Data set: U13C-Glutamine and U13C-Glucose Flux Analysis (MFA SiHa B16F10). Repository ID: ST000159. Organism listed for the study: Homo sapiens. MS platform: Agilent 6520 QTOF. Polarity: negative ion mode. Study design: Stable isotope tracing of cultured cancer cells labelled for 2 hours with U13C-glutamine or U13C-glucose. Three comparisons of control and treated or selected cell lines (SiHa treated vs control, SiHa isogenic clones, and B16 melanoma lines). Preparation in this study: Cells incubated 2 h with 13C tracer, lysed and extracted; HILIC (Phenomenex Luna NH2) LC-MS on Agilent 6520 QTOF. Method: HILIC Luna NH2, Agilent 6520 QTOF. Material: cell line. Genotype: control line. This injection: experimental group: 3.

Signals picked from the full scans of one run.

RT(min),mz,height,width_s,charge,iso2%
0.14,235.181,1.3e3,36,-,-
0.34,249.029,1.8e3,10,-,-
0.44,266.149,1.0e3,14,-,-
0.49,261.057,1.2e3,42,-,-
0.50,326.032,1.7e3,44,-,-
0.50,209.068,1.2e3,80,-,-
0.52,233.924,1.4e3,30,-,-
0.55,272.103,1.2e3,36,-,-
0.60,288.909,1.3e3,50,-,-
0.65,194.936,2.5e3,9,-,-
0.65,291.100,1.1e3,26,-,-
0.74,176.982,1.1e3,50,-,-
0.77,352.856,1.3e3,97,-,-
0.77,233.924,1.2e3,33,-,-
0.77,266.150,1.2e3,35,-,-
0.79,249.033,2.0e3,25,-,-
0.84,326.029,1.4e3,7,-,-
0.84,358.878,1.0e3,47,-,-
0.87,263.008,2.7e3,28,-,-
0.87,289.061,2.1e3,12,-,-
0.89,194.937,2.9e3,57,-,-
0.90,465.163,1.8e3,15,-,-
0.95,272.104,1.2e3,10,-,-
0.95,310.899,1.1e3,12,-,-
0.99,367.246,1.3e3,6,-,-
0.99,212.077,1.1e3,56,-,-
1.02,289.061,2.0e3,14,-,-
1.07,289.057,2.2e3,13,-,-
1.07,465.157,1.6e3,5,-,-
1.07,334.142,1.1e3,39,-,-
1.20,253.016,1.7e3,26,-,-
1.20,367.243,1.4e3,52,-,-
1.20,291.101,1.1e3,31,-,-
1.20,209.069,1.0e3,7,-,-
1.22,177.040,1.7e3,20,-,-
1.22,235.180,1.3e3,91,-,-
1.27,289.058,2.2e3,14,-,-
1.29,272.104,1.0e3,18,-,-
1.34,249.029,1.8e3,7,-,-
1.34,176.984,1.1e3,5,-,-
1.35,234.923,1.3e3,45,-,-
1.45,209.070,1.2e3,14,-,-
1.45,407.156,1.1e3,18,-,-
1.45,329.094,1.1e3,49,-,-
1.47,253.016,1.8e3,23,-,-
1.47,418.080,1.1e3,19,-,-
1.49,261.055,1.2e3,39,-,-
1.49,176.980,1.2e3,10,-,-
1.54,388.815,1.0e3,91,-,-
1.55,335.901,1.9e3,37,-,-
1.55,465.157,1.8e3,14,-,-
1.55,284.267,1.0e3,32,-,-
1.57,396.865,2.0e3,21,-,-
1.59,440.873,1.0e3,20,-,-
1.60,249.031,2.2e3,24,-,-
1.62,177.041,1.9e3,26,-,-
1.67,212.078,1.2e3,23,-,-
1.70,392.291,2.2e3,22,-,-
1.72,210.929,2.6e3,10,-,-
1.72,332.271,1.3e3,23,-,-
1.72,270.881,1.2e3,30,-,-
1.80,289.059,2.8e3,20,-,-
1.80,465.153,1.4e3,10,-,-
1.80,261.060,1.3e3,8,-,-
1.80,209.068,1.1e3,43,-,-
1.82,442.135,1.3e3,65,-,-
1.82,418.076,1.1e3,59,-,-
1.82,635.209,1.1e3,59,-,-
1.84,249.032,2.4e3,7,-,-
1.84,272.104,1.1e3,10,-,-
1.89,304.064,1.1e3,5,-,-
1.89,220.065,1.1e3,11,-,-
1.94,249.035,2.6e3,8,-,-
1.94,331.105,2.0e3,18,-,-
1.94,334.143,1.3e3,48,-,-
1.94,388.136,1.1e3,18,-,-
1.95,327.022,1.7e3,10,-,-
1.95,449.287,1.3e3,6,-,-
1.95,377.186,1.1e3,22,-,-
1.97,253.021,2.7e3,24,1,27
1.97,177.040,2.2e3,33,-,-
1.97,234.924,2.0e3,18,-,-
1.97,304.060,2.0e3,16,-,-
1.97,347.094,1.7e3,16,-,-
1.97,329.094,1.3e3,19,-,-
1.99,275.107,2.6e3,46,-,-
1.99,233.048,2.0e3,16,-,-
1.99,432.261,1.6e3,31,-,-
1.99,339.033,1.4e3,17,-,-
1.99,475.296,1.4e3,13,-,-
1.99,202.054,1.2e3,15,-,-
2.00,288.071,1.2e3,15,-,-
2.02,325.022,3.4e3,22,-,-
2.02,345.091,2.7e3,20,-,-
2.02,274.054,2.3e3,13,-,-
2.02,288.909,1.8e3,21,-,-
2.02,288.068,1.7e3,20,-,-
2.02,312.988,1.3e3,10,-,-
2.02,447.267,1.3e3,17,-,-
2.02,277.120,1.2e3,17,-,-
